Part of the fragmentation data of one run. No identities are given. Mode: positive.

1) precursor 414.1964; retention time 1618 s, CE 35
mz=146.0127 y=248
mz=199.0352 y=201
mz=216.8979 y=135
mz=228.8637 y=55
mz=233.8676 y=26
mz=247.0374 y=29
mz=252.1262 y=1000
mz=294.8038 y=101
mz=349.3221 y=26
mz=367.7857 y=50
mz=369.2464 y=37
mz=378.3260 y=63
mz=396.0623 y=212
mz=396.8903 y=122

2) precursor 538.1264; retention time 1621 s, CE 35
mz=231.0894 y=63
mz=232.0314 y=22
mz=306.0276 y=102
mz=307.0341 y=73
mz=317.0461 y=41
mz=318.1574 y=40
mz=334.0194 y=1000
mz=335.0706 y=693
mz=409.0416 y=709
mz=410.0682 y=588
mz=520.3216 y=83
mz=521.1457 y=106

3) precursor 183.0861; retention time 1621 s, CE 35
mz=68.9039 y=34
mz=94.9438 y=11
mz=98.9902 y=29
mz=104.9899 y=15
mz=110.9832 y=33
mz=123.0406 y=26
mz=129.0031 y=102
mz=136.8882 y=18
mz=140.9883 y=18
mz=142.0006 y=109
mz=146.9014 y=557
mz=155.0289 y=17
mz=164.9411 y=1000
mz=166.0565 y=38

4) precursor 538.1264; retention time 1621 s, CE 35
mz=231.0080 y=53
mz=233.0741 y=33
mz=306.0861 y=36
mz=307.0716 y=39
mz=308.1488 y=100
mz=319.0726 y=43
mz=334.0568 y=302
mz=335.0850 y=463
mz=336.0530 y=1000
mz=409.2205 y=196
mz=410.1978 y=443
mz=411.0900 y=704
mz=521.1454 y=61
mz=522.1508 y=134

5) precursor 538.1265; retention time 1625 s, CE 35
mz=231.0919 y=64
mz=306.0705 y=115
mz=317.0094 y=47
mz=334.0114 y=1000
mz=408.9913 y=742
mz=463.0051 y=16
mz=520.1761 y=121

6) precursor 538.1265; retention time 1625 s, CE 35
mz=231.0622 y=64
mz=232.0368 y=24
mz=306.0439 y=114
mz=307.0635 y=49
mz=317.0413 y=43
mz=318.1666 y=29
mz=334.0339 y=1000
mz=335.0355 y=493
mz=409.0308 y=850
mz=410.0843 y=403
mz=463.1644 y=10
mz=520.1501 y=96
mz=521.2070 y=89

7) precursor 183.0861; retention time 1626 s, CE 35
mz=69.0265 y=30
mz=98.9806 y=32
mz=111.0288 y=30
mz=123.0453 y=14
mz=128.9413 y=108
mz=137.0795 y=14
mz=141.9607 y=108
mz=146.9741 y=583
mz=164.9530 y=1000
mz=165.9613 y=39

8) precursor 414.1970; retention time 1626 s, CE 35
mz=199.0350 y=1000
mz=216.8861 y=656
mz=228.8936 y=331
mz=246.7846 y=166
mz=251.2867 y=113
mz=252.2093 y=632
mz=259.1172 y=121
mz=264.9003 y=231
mz=295.1860 y=365
mz=378.6939 y=285
mz=395.4831 y=291
mz=396.2105 y=690
mz=396.9969 y=417
mz=405.3173 y=76

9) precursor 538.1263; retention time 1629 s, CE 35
mz=231.1177 y=61
mz=306.0208 y=106
mz=317.0336 y=44
mz=333.9935 y=1000
mz=409.0425 y=768
mz=520.1642 y=107

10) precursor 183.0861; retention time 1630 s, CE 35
mz=69.0004 y=36
mz=98.8974 y=26
mz=104.9272 y=17
mz=111.0341 y=36
mz=123.0504 y=25
mz=128.9863 y=98
mz=137.0346 y=17
mz=141.0502 y=13
mz=141.8959 y=112
mz=147.0598 y=557
mz=155.1342 y=19
mz=164.9668 y=1000
mz=166.0181 y=40

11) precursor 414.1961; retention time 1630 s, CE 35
mz=153.0633 y=127
mz=199.0110 y=1000
mz=217.0852 y=354
mz=228.8701 y=352
mz=252.1202 y=249
mz=258.9933 y=113
mz=294.3089 y=137
mz=295.0800 y=351
mz=368.0438 y=69
mz=378.3020 y=94
mz=379.0550 y=105
mz=395.2585 y=96
mz=396.2644 y=927
mz=397.0382 y=260

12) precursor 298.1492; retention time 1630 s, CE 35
mz=100.9986 y=121
mz=118.8990 y=679
mz=135.9387 y=143
mz=166.0100 y=333
mz=179.9412 y=250
mz=252.3052 y=66
mz=253.1665 y=37
mz=254.0775 y=28
mz=261.7380 y=29
mz=262.9668 y=1000
mz=279.3510 y=112
mz=280.3107 y=321
mz=281.0462 y=184
mz=289.2687 y=73

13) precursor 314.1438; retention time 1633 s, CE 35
mz=121.0593 y=49
mz=134.9128 y=426
mz=152.0282 y=21
mz=180.0747 y=11
mz=271.1786 y=17
mz=279.1226 y=17
mz=286.2564 y=42
mz=290.7202 y=13
mz=296.2413 y=253
mz=296.8483 y=1000
mz=300.0827 y=11
mz=305.1906 y=17

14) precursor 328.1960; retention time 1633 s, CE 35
mz=102.9730 y=82
mz=120.9408 y=1000
mz=132.9691 y=29
mz=148.9588 y=228
mz=160.0059 y=33
mz=166.1140 y=40
mz=248.8959 y=21
mz=283.1267 y=34
mz=292.9824 y=66
mz=309.2505 y=96
mz=310.2867 y=281
mz=311.0334 y=101
mz=319.0023 y=22
mz=322.2419 y=24

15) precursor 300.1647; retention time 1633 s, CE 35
mz=89.0777 y=15
mz=102.9641 y=80
mz=120.9274 y=1000
mz=137.9101 y=250
mz=162.1292 y=30
mz=193.2025 y=28
mz=200.1378 y=17
mz=241.0833 y=14
mz=246.0794 y=78
mz=254.0756 y=40
mz=254.9235 y=12
mz=272.1494 y=19
mz=281.7576 y=142
mz=286.1908 y=520

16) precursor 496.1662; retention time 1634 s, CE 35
mz=207.0926 y=127
mz=231.1066 y=111
mz=248.9815 y=77
mz=266.9900 y=638
mz=284.2264 y=64
mz=302.8193 y=337
mz=320.0235 y=208
mz=320.7598 y=1000
mz=338.3614 y=154
mz=339.0439 y=312
mz=356.1328 y=504
mz=425.1740 y=71
mz=464.2265 y=94
mz=477.8271 y=127

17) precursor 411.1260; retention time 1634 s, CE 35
mz=213.1518 y=19
mz=249.2034 y=15
mz=393.1083 y=1000

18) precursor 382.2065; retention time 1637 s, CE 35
mz=121.0271 y=150
mz=149.0367 y=358
mz=166.9341 y=1000
mz=169.1127 y=48
mz=173.0700 y=90
mz=213.1709 y=148
mz=214.1219 y=63
mz=220.1568 y=206
mz=253.0944 y=55
mz=292.9568 y=555
mz=310.7542 y=225
mz=328.7311 y=338
mz=363.9492 y=133
mz=364.9424 y=229

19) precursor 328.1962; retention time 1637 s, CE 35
mz=103.0113 y=59
mz=121.0328 y=1000
mz=148.9760 y=88
mz=166.1160 y=24
mz=269.1880 y=10
mz=282.2318 y=24
mz=283.0685 y=34
mz=293.0484 y=16
mz=309.2278 y=24

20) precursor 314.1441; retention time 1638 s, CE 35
mz=121.0357 y=33
mz=134.8619 y=452
mz=152.0223 y=13
mz=180.0206 y=15
mz=296.7780 y=1000

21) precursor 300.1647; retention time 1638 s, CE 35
mz=89.0244 y=23
mz=102.9952 y=49
mz=121.0042 y=1000
mz=137.9178 y=82
mz=161.9420 y=14
mz=246.1335 y=33
mz=254.3195 y=13
mz=280.9282 y=26
mz=281.8774 y=175
mz=286.1332 y=112
mz=291.2746 y=11

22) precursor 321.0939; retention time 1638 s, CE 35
mz=158.1272 y=158
mz=158.9657 y=151
mz=163.0642 y=120
mz=191.8999 y=115
mz=200.2497 y=75
mz=200.9403 y=107
mz=209.0549 y=77
mz=236.0791 y=174
mz=261.1740 y=145
mz=274.0335 y=77
mz=275.0693 y=218
mz=302.1732 y=194
mz=303.0604 y=1000
mz=312.3784 y=96

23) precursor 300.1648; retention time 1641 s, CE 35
mz=89.0082 y=20
mz=103.0370 y=37
mz=121.0224 y=1000
mz=138.0730 y=71
mz=246.1558 y=25
mz=254.0430 y=15
mz=281.9586 y=211
mz=282.7826 y=480
mz=286.1737 y=134

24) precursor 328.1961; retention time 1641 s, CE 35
mz=103.0538 y=121
mz=120.9437 y=1000
mz=133.0694 y=14
mz=149.0321 y=61
mz=166.0315 y=19
mz=283.2603 y=15
mz=284.2204 y=11
mz=292.2738 y=12
mz=293.0672 y=12
mz=309.2658 y=29
mz=310.2126 y=76
mz=310.9896 y=60

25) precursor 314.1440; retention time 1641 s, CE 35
mz=121.0682 y=99
mz=134.9452 y=524
mz=152.0422 y=21
mz=270.9638 y=17
mz=296.2365 y=272
mz=296.9146 y=1000

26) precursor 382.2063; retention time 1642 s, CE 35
mz=149.0826 y=467
mz=166.9087 y=1000
mz=213.1224 y=139
mz=214.1853 y=145
mz=220.0765 y=223
mz=293.0695 y=642
mz=310.8607 y=296
mz=337.1904 y=94
mz=346.0676 y=224
mz=346.8645 y=181
mz=363.1934 y=143
mz=364.1390 y=293
mz=364.8603 y=230
mz=372.7088 y=245

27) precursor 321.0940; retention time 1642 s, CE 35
mz=130.0068 y=110
mz=158.1109 y=237
mz=158.9332 y=107
mz=218.1338 y=80
mz=236.1306 y=141
mz=245.9988 y=65
mz=261.2452 y=58
mz=263.1970 y=59
mz=272.1143 y=60
mz=273.1868 y=84
mz=275.0968 y=198
mz=302.1270 y=411
mz=303.1234 y=1000
mz=304.1831 y=69

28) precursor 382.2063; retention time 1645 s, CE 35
mz=120.9690 y=73
mz=149.0134 y=331
mz=166.9311 y=1000
mz=213.1451 y=97
mz=214.0928 y=71
mz=220.1012 y=123
mz=253.0250 y=222
mz=267.3122 y=76
mz=292.9607 y=529
mz=310.9758 y=200
mz=328.0205 y=118
mz=328.9029 y=200
mz=346.8470 y=476
mz=364.1523 y=359

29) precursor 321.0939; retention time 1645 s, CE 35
mz=140.0570 y=197
mz=144.9192 y=154
mz=156.0751 y=205
mz=158.0787 y=500
mz=159.0220 y=230
mz=162.9492 y=274
mz=242.9881 y=231
mz=261.0523 y=360
mz=275.0058 y=379
mz=277.2021 y=163
mz=285.1042 y=316
mz=297.2598 y=254
mz=302.2501 y=712
mz=303.2043 y=1000

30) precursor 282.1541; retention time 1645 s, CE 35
mz=85.0127 y=347
mz=103.0032 y=173
mz=162.0193 y=132
mz=199.9240 y=165
mz=236.1098 y=254
mz=246.1638 y=158
mz=246.9807 y=119
mz=254.0650 y=169
mz=259.0288 y=94
mz=264.1155 y=1000
mz=264.9480 y=141
mz=266.0588 y=252
mz=270.7008 y=128
mz=273.2733 y=80

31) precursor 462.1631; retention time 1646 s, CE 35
mz=150.9704 y=325
mz=166.1004 y=289
mz=193.0405 y=302
mz=207.0355 y=283
mz=250.8514 y=208
mz=299.9206 y=148
mz=312.8409 y=444
mz=315.1016 y=143
mz=341.2988 y=127
mz=408.6989 y=247
mz=415.9620 y=127
mz=417.1105 y=119
mz=426.4198 y=1000
mz=444.1870 y=561

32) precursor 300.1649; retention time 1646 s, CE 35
mz=121.0035 y=205
mz=122.0351 y=177
mz=137.8903 y=41
mz=139.0805 y=55
mz=168.8957 y=35
mz=218.0532 y=22
mz=227.2303 y=34
mz=241.1702 y=25
mz=255.0895 y=28
mz=259.1590 y=38
mz=283.0034 y=229
mz=283.9050 y=171
mz=286.0213 y=1000
mz=287.1065 y=82

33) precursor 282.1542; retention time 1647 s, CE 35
mz=84.9638 y=169
mz=102.9176 y=158
mz=173.9320 y=77
mz=199.9785 y=225
mz=204.0844 y=64
mz=223.0785 y=76
mz=236.0074 y=276
mz=246.2962 y=68
mz=246.9498 y=64
mz=264.1053 y=1000
mz=265.0435 y=176
mz=266.0451 y=107
mz=267.1131 y=69
mz=268.1618 y=87

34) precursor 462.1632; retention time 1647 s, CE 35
mz=151.0091 y=209
mz=166.0155 y=224
mz=193.2448 y=184
mz=207.0345 y=192
mz=250.8963 y=159
mz=312.2388 y=235
mz=312.9823 y=297
mz=330.2254 y=161
mz=341.0575 y=77
mz=408.9409 y=92
mz=416.0104 y=103
mz=425.7929 y=243
mz=426.7190 y=1000
mz=444.3024 y=475

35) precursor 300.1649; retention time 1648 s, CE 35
mz=121.0287 y=148
mz=122.0545 y=124
mz=137.9704 y=25
mz=139.1412 y=34
mz=241.2374 y=35
mz=258.0583 y=24
mz=273.2822 y=38
mz=277.7784 y=26
mz=281.8809 y=25
mz=283.1548 y=287
mz=284.0352 y=105
mz=286.1250 y=1000
mz=287.1714 y=46
mz=291.8746 y=43

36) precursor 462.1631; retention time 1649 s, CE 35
mz=151.0547 y=256
mz=165.9501 y=173
mz=192.9857 y=415
mz=207.0550 y=265
mz=208.1646 y=92
mz=246.9678 y=74
mz=282.8130 y=76
mz=312.8793 y=340
mz=408.9114 y=138
mz=425.2996 y=72
mz=426.0587 y=792
mz=426.7218 y=1000
mz=443.9986 y=329
mz=444.9987 y=181

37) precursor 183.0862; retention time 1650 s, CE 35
mz=68.9437 y=39
mz=99.0169 y=30
mz=104.9973 y=17
mz=110.9534 y=29
mz=123.0259 y=22
mz=128.9765 y=108
mz=141.9637 y=96
mz=146.9449 y=601
mz=155.0632 y=12
mz=164.9459 y=1000
mz=166.0666 y=14

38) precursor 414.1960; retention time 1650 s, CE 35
mz=132.0574 y=167
mz=198.9707 y=1000
mz=216.9849 y=486
mz=229.1547 y=335
mz=252.0970 y=182
mz=257.8491 y=67
mz=258.8718 y=235
mz=264.8381 y=180
mz=293.1335 y=142
mz=295.2059 y=259
mz=378.3158 y=165
mz=379.1458 y=130
mz=396.4178 y=594
mz=397.1237 y=219

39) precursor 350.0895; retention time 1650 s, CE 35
mz=170.0395 y=136
mz=187.9617 y=1000

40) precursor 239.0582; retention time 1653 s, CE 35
mz=82.9501 y=13
mz=101.0597 y=48
mz=133.0346 y=53
mz=150.8725 y=15
mz=221.0299 y=1000

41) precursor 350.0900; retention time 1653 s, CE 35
mz=169.9850 y=131
mz=187.9938 y=1000

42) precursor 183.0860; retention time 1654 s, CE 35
mz=68.9534 y=27
mz=98.9715 y=25
mz=104.8975 y=17
mz=109.0591 y=11
mz=111.0061 y=27
mz=123.0187 y=27
mz=129.0296 y=106
mz=137.0028 y=17
mz=138.9743 y=11
mz=141.9920 y=90
mz=146.9171 y=583
mz=154.8697 y=21
mz=164.9996 y=1000
mz=165.9863 y=13

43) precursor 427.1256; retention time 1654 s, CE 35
mz=213.1144 y=708
mz=214.1718 y=1000
mz=214.9967 y=135
mz=233.0203 y=123
mz=250.9527 y=117
mz=268.8595 y=109
mz=298.2100 y=120
mz=311.2709 y=400
mz=312.3571 y=140
mz=381.0714 y=214
mz=383.2520 y=136
mz=390.9547 y=142
mz=408.4684 y=406
mz=409.1518 y=325

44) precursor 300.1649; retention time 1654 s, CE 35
mz=120.9754 y=109
mz=121.9815 y=63
mz=138.9945 y=50
mz=163.0825 y=23
mz=169.1393 y=40
mz=255.8459 y=21
mz=258.2451 y=26
mz=259.0162 y=17
mz=272.9920 y=23
mz=283.1271 y=204
mz=283.9858 y=75
mz=286.0904 y=1000
mz=287.1608 y=80
mz=292.0130 y=45

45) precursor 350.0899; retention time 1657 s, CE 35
mz=169.9301 y=140
mz=187.9312 y=1000

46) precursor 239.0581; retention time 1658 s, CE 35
mz=82.9527 y=15
mz=100.9849 y=52
mz=132.9396 y=50
mz=150.8747 y=18
mz=220.9857 y=1000

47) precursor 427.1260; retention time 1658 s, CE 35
mz=213.1518 y=815
mz=214.1943 y=1000
mz=215.1254 y=133
mz=247.0224 y=203
mz=264.1828 y=254
mz=265.0766 y=381
mz=294.8477 y=159
mz=311.2598 y=251
mz=338.9993 y=223
mz=362.1273 y=115
mz=408.6852 y=602
mz=409.4118 y=487
mz=410.1405 y=116
mz=418.8600 y=151

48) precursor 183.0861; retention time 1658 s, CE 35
mz=68.9635 y=33
mz=98.9355 y=28
mz=105.0282 y=11
mz=108.9884 y=10
mz=110.9947 y=23
mz=123.0247 y=14
mz=129.0255 y=107
mz=136.9542 y=15
mz=146.9930 y=575
mz=155.0151 y=14
mz=164.9227 y=1000
mz=166.0362 y=15

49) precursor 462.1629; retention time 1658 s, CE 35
mz=167.0492 y=174
mz=192.8752 y=161
mz=207.8009 y=138
mz=287.1888 y=204
mz=301.1240 y=137
mz=334.1582 y=262
mz=346.1702 y=177
mz=379.1444 y=182
mz=397.2611 y=204
mz=403.7346 y=180
mz=427.3300 y=1000
mz=427.9464 y=423
mz=445.3822 y=766
mz=454.0927 y=301

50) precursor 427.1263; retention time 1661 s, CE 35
mz=213.1729 y=1000
mz=214.2176 y=848
mz=215.1871 y=442
mz=234.0181 y=121
mz=246.8435 y=237
mz=264.1092 y=115
mz=265.1779 y=359
mz=310.1988 y=210
mz=310.9948 y=277
mz=327.2711 y=213
mz=335.1160 y=141
mz=381.3561 y=350
mz=385.3797 y=137
mz=409.1707 y=786

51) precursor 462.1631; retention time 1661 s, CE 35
mz=193.0282 y=247
mz=194.9088 y=171
mz=287.2816 y=164
mz=301.1361 y=354
mz=334.1165 y=324
mz=358.1504 y=152
mz=360.0425 y=357
mz=403.8071 y=208
mz=410.0131 y=263
mz=417.1803 y=186
mz=419.0989 y=336
mz=426.7353 y=676
mz=432.0901 y=247
mz=445.2621 y=1000

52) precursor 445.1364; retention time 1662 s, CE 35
mz=166.9424 y=186
mz=197.2006 y=111
mz=236.1011 y=107
mz=288.7208 y=215
mz=307.2326 y=143
mz=312.0868 y=132
mz=313.1619 y=116
mz=326.9473 y=107
mz=330.1664 y=213
mz=345.2215 y=153
mz=355.2820 y=152
mz=400.7299 y=134
mz=409.1653 y=206
mz=427.1279 y=1000

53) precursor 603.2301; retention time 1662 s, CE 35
mz=239.0242 y=83
mz=286.1573 y=90
mz=323.0585 y=106
mz=338.0626 y=36
mz=341.1205 y=178
mz=365.1476 y=70
mz=440.3024 y=48
mz=451.5513 y=310
mz=452.1515 y=1000
mz=474.3367 y=36
mz=483.0589 y=41
mz=492.0837 y=327
mz=512.8980 y=50
mz=585.2584 y=195

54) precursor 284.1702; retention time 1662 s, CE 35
mz=89.1162 y=96
mz=94.9553 y=113
mz=104.9911 y=140
mz=109.1292 y=174
mz=177.1374 y=176
mz=239.2836 y=276
mz=240.1434 y=232
mz=247.1983 y=291
mz=249.1295 y=218
mz=256.2065 y=258
mz=266.1780 y=730
mz=266.8445 y=104
mz=267.8491 y=89
mz=270.1075 y=1000

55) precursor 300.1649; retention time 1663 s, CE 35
mz=88.9245 y=25
mz=103.0103 y=37
mz=120.9213 y=1000
mz=138.0823 y=22
mz=286.1519 y=42

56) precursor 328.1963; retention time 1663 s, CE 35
mz=102.9769 y=90
mz=121.0466 y=1000
mz=148.9128 y=13
mz=166.1490 y=13
mz=194.9651 y=10
mz=282.7392 y=72
mz=310.1670 y=95

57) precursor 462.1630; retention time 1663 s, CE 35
mz=193.9444 y=229
mz=195.0807 y=276
mz=207.0738 y=201
mz=208.0262 y=344
mz=251.9195 y=263
mz=287.2924 y=520
mz=317.0710 y=245
mz=334.0125 y=446
mz=347.9588 y=416
mz=409.8954 y=349
mz=417.3176 y=203
mz=426.9513 y=1000
mz=427.7831 y=890
mz=445.2823 y=755

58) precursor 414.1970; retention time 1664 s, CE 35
mz=131.8541 y=330
mz=136.0223 y=742
mz=198.9450 y=964
mz=216.8998 y=738
mz=229.1027 y=239
mz=252.1147 y=471
mz=264.9077 y=174
mz=294.9422 y=759
mz=368.0045 y=268
mz=378.2519 y=219
mz=378.9243 y=457
mz=396.3128 y=1000
mz=397.1007 y=573
mz=404.9279 y=183

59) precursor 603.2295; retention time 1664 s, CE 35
mz=226.0816 y=60
mz=227.1055 y=33
mz=231.1649 y=34
mz=239.0612 y=71
mz=322.9784 y=101
mz=340.2314 y=69
mz=341.0403 y=99
mz=405.1334 y=40
mz=441.2065 y=61
mz=452.1075 y=1000
mz=474.3716 y=33
mz=491.9438 y=199
mz=505.0608 y=105
mz=584.5442 y=57

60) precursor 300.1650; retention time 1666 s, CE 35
mz=88.9808 y=21
mz=103.0248 y=57
mz=120.9500 y=1000
mz=138.0678 y=41
mz=246.1219 y=15
mz=282.7193 y=614
mz=286.0938 y=89

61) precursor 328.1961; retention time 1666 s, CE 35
mz=103.0008 y=69
mz=120.9429 y=1000
mz=132.9166 y=11
mz=148.9552 y=15
mz=283.0432 y=35
mz=293.0948 y=11
mz=310.1664 y=71
mz=311.1228 y=23

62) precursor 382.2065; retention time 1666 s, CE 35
mz=149.0421 y=195
mz=166.9551 y=741
mz=213.2696 y=118
mz=220.0451 y=326
mz=236.0959 y=266
mz=251.0582 y=167
mz=253.1361 y=1000
mz=292.3536 y=227
mz=293.0141 y=639
mz=307.1199 y=158
mz=328.6922 y=296
mz=346.8774 y=182
mz=364.1933 y=678
mz=373.3638 y=259

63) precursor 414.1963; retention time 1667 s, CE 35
mz=132.0034 y=170
mz=135.8819 y=226
mz=198.9722 y=756
mz=216.9338 y=833
mz=229.1266 y=100
mz=259.1447 y=109
mz=264.3172 y=146
mz=270.2115 y=84
mz=293.0849 y=94
mz=376.1154 y=105
mz=379.1996 y=81
mz=395.3642 y=226
mz=396.2939 y=1000
mz=396.9747 y=481

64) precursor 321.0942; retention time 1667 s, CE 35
mz=144.8593 y=27
mz=147.1256 y=10
mz=163.0396 y=16
mz=192.0005 y=21
mz=219.1566 y=12
mz=236.0724 y=1000
mz=262.1536 y=16
mz=274.2935 y=12
mz=293.1538 y=11
mz=294.3387 y=14
mz=302.1923 y=40
mz=303.2039 y=51
mz=312.2469 y=12

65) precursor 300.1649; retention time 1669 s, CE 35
mz=88.9250 y=17
mz=103.0188 y=46
mz=121.0024 y=1000
mz=137.9898 y=24
mz=281.0096 y=12
mz=282.7064 y=573
mz=286.0637 y=35

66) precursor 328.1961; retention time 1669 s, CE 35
mz=102.9970 y=74
mz=120.9038 y=1000
mz=148.9708 y=10
mz=269.0486 y=12
mz=282.8540 y=62
mz=293.1805 y=12
mz=310.2745 y=67

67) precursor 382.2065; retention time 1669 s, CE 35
mz=148.9130 y=434
mz=167.0181 y=526
mz=220.0175 y=251
mz=236.1193 y=184
mz=236.8138 y=113
mz=251.2294 y=117
mz=252.0361 y=130
mz=253.0808 y=1000
mz=293.1251 y=421
mz=307.1369 y=151
mz=328.3177 y=196
mz=329.0276 y=105
mz=346.3308 y=358
mz=364.2282 y=667

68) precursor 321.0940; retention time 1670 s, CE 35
mz=126.9517 y=16
mz=137.0318 y=16
mz=145.0406 y=30
mz=156.1031 y=16
mz=158.1427 y=15
mz=162.9745 y=46
mz=190.8740 y=14
mz=192.0161 y=42
mz=236.1407 y=1000
mz=263.0576 y=20
mz=275.0403 y=19
mz=302.2382 y=41
mz=303.1687 y=156
mz=312.1895 y=15

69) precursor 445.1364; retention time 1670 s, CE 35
mz=145.9398 y=106
mz=250.2596 y=103
mz=283.2217 y=340
mz=330.1804 y=140
mz=345.1853 y=111
mz=356.2159 y=97
mz=358.9190 y=318
mz=363.3716 y=146
mz=369.3562 y=244
mz=371.1761 y=142
mz=380.9446 y=344
mz=427.1864 y=490
mz=432.8886 y=403
mz=438.7738 y=1000

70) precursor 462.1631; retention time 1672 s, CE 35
mz=166.0680 y=298
mz=193.0116 y=937
mz=194.1312 y=237
mz=207.0047 y=882
mz=224.8738 y=168
mz=250.7422 y=630
mz=264.9653 y=287
mz=281.1534 y=254
mz=373.1812 y=264
mz=409.0767 y=237
mz=418.0175 y=649
mz=425.6743 y=1000
mz=444.0207 y=992
mz=444.7244 y=268

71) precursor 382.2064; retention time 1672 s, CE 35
mz=148.9500 y=398
mz=166.8646 y=878
mz=220.1612 y=158
mz=236.2510 y=205
mz=252.1767 y=181
mz=253.0077 y=1000
mz=293.0641 y=849
mz=310.9331 y=193
mz=328.3005 y=202
mz=329.0084 y=269
mz=340.9768 y=101
mz=346.2292 y=171
mz=347.0903 y=201
mz=364.0846 y=910

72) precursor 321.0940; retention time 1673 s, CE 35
mz=144.8909 y=40
mz=158.9064 y=59
mz=162.9759 y=58
mz=219.1533 y=56
mz=230.9741 y=34
mz=233.1395 y=47
mz=236.1196 y=1000
mz=262.0997 y=27
mz=279.1146 y=25
mz=280.7620 y=33
mz=294.2452 y=34
mz=301.0079 y=36
mz=302.3770 y=143
mz=303.0757 y=158

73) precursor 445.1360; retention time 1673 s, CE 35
mz=197.0621 y=310
mz=213.0596 y=339
mz=247.1416 y=572
mz=283.1412 y=826
mz=327.0971 y=653
mz=354.7320 y=454
mz=371.8906 y=527
mz=380.7894 y=385
mz=401.1234 y=719
mz=415.8254 y=337
mz=416.9386 y=450
mz=427.1698 y=1000
mz=433.1704 y=799
mz=436.2862 y=333

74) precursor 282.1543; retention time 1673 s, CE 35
mz=136.0049 y=301
mz=174.0486 y=281
mz=179.1905 y=209
mz=199.9615 y=1000
mz=218.0352 y=345
mz=222.1754 y=155
mz=235.9833 y=742
mz=238.1110 y=177
mz=240.2505 y=144
mz=246.2253 y=156
mz=253.1633 y=122
mz=254.2195 y=274
mz=264.1783 y=994
mz=266.3283 y=134

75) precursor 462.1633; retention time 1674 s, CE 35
mz=165.9511 y=210
mz=192.8672 y=383
mz=207.0593 y=356
mz=231.1837 y=102
mz=250.9716 y=127
mz=281.1434 y=120
mz=341.0424 y=198
mz=408.6755 y=243
mz=416.2826 y=181
mz=418.2085 y=282
mz=426.0022 y=669
mz=426.7451 y=1000
mz=444.1664 y=792
mz=445.0096 y=206

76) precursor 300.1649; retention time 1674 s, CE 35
mz=120.8652 y=67
mz=122.0431 y=74
mz=138.0037 y=18
mz=138.8380 y=26
mz=181.0339 y=24
mz=255.0870 y=14
mz=257.2380 y=11
mz=259.1748 y=23
mz=273.1495 y=61
mz=277.8076 y=16
mz=282.9582 y=75
mz=283.7234 y=94
mz=286.1461 y=1000
mz=287.1198 y=65

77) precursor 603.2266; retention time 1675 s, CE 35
mz=208.0934 y=39
mz=226.0999 y=50
mz=323.1740 y=281
mz=337.1530 y=48
mz=339.2523 y=57
mz=340.9277 y=344
mz=441.2868 y=33
mz=452.0999 y=1000
mz=471.1948 y=55
mz=492.0613 y=406
mz=566.6665 y=39
mz=567.4709 y=36
mz=585.2252 y=152
mz=593.8646 y=59

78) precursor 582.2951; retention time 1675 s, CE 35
mz=231.1235 y=134
mz=265.0233 y=52
mz=306.0496 y=175
mz=317.1242 y=85
mz=334.0947 y=1000
mz=385.0399 y=90
mz=409.0894 y=65
mz=420.1616 y=137
mz=467.4662 y=62
mz=499.1780 y=76
mz=516.4402 y=155
mz=564.0874 y=198
mz=565.4549 y=105
mz=572.5458 y=82

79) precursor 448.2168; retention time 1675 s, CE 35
mz=166.0247 y=1000
mz=263.1632 y=18
mz=286.0452 y=23
mz=301.0798 y=17
mz=318.9531 y=77
mz=339.1440 y=10
mz=372.9754 y=12
mz=412.3158 y=13
mz=429.7904 y=13
mz=430.4172 y=29

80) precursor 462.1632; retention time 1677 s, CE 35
mz=166.0762 y=510
mz=192.9647 y=808
mz=206.9790 y=469
mz=207.9315 y=137
mz=251.0144 y=144
mz=281.1945 y=222
mz=341.0070 y=410
mz=416.0337 y=182
mz=418.1570 y=663
mz=426.0337 y=696
mz=426.6795 y=1000
mz=443.4951 y=166
mz=444.1743 y=709
mz=444.9841 y=206

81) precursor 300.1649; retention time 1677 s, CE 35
mz=121.0055 y=122
mz=121.9534 y=116
mz=163.0715 y=15
mz=168.2121 y=14
mz=182.1090 y=16
mz=189.0732 y=20
mz=243.0946 y=16
mz=255.0101 y=19
mz=273.0244 y=31
mz=282.3536 y=38
mz=283.2663 y=159
mz=284.0974 y=95
mz=286.0565 y=1000
mz=287.0891 y=83

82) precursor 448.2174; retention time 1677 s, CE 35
mz=165.9658 y=1000
mz=286.1082 y=20
mz=319.1577 y=20
mz=430.2874 y=34

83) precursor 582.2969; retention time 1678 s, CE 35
mz=268.8832 y=171
mz=334.0983 y=1000
mz=368.1226 y=114
mz=409.2800 y=369
mz=419.3816 y=263
mz=420.0159 y=124
mz=424.1058 y=127
mz=440.2731 y=138
mz=448.9027 y=182
mz=497.1680 y=106
mz=502.5281 y=140
mz=524.3265 y=109
mz=564.2963 y=358
mz=573.3995 y=111

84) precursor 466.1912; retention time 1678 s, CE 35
mz=287.0389 y=390
mz=290.9971 y=553
mz=304.1156 y=601
mz=305.0917 y=452
mz=311.1027 y=399
mz=319.1500 y=848
mz=336.9794 y=582
mz=364.9557 y=222
mz=391.2633 y=280
mz=394.9442 y=242
mz=412.6948 y=219
mz=422.3724 y=208
mz=430.7699 y=272
mz=448.0548 y=1000

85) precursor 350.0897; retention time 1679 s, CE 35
mz=170.0022 y=129
mz=187.9589 y=1000

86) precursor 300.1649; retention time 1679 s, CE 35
mz=121.0091 y=160
mz=121.9807 y=75
mz=138.8557 y=26
mz=169.0518 y=22
mz=205.0642 y=14
mz=236.9998 y=15
mz=241.0904 y=31
mz=255.1508 y=28
mz=258.1325 y=20
mz=282.9962 y=110
mz=283.7740 y=102
mz=286.1250 y=1000
mz=287.1754 y=64
mz=292.3466 y=34

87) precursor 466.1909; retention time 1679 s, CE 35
mz=223.0366 y=161
mz=268.2245 y=201
mz=291.2176 y=1000
mz=301.1901 y=245
mz=303.9805 y=223
mz=305.1955 y=469
mz=316.9356 y=187
mz=319.2052 y=549
mz=337.2460 y=516
mz=391.1489 y=180
mz=401.9460 y=217
mz=430.2289 y=484
mz=431.1671 y=163
mz=448.1788 y=767

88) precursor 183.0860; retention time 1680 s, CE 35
mz=68.8982 y=35
mz=86.9654 y=12
mz=98.9565 y=32
mz=104.9699 y=23
mz=110.9809 y=33
mz=122.9641 y=25
mz=128.9924 y=112
mz=137.0928 y=34
mz=141.1809 y=15
mz=141.9833 y=57
mz=147.0555 y=592
mz=154.9965 y=15
mz=164.9323 y=1000
mz=166.1066 y=13

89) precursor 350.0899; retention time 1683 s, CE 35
mz=169.9488 y=127
mz=187.9918 y=1000

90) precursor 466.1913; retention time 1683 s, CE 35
mz=268.9481 y=254
mz=286.0208 y=673
mz=286.9757 y=395
mz=288.2708 y=350
mz=291.1573 y=1000
mz=295.1512 y=393
mz=304.2029 y=729
mz=317.1057 y=527
mz=319.1456 y=730
mz=336.9838 y=607
mz=405.2670 y=254
mz=430.2071 y=282
mz=448.2256 y=876
mz=456.8913 y=283

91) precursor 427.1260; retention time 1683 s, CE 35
mz=176.9917 y=202
mz=197.2023 y=163
mz=213.1047 y=338
mz=214.1435 y=260
mz=215.1842 y=114
mz=216.1671 y=122
mz=247.2106 y=127
mz=271.2382 y=161
mz=294.2054 y=912
mz=330.2487 y=1000
mz=374.3312 y=207
mz=383.3571 y=144
mz=409.2847 y=772
mz=410.0815 y=376

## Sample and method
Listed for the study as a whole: Petroselinum crispum, blank sample
Mass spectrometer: LTQ-FT (Thermo Fisher Scientific)
This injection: cultivar: Paramount; treatment: greenhouse grown; tissue: shoot; organism: Petroselinum crispum
Project: LC-MS analysis of parsley
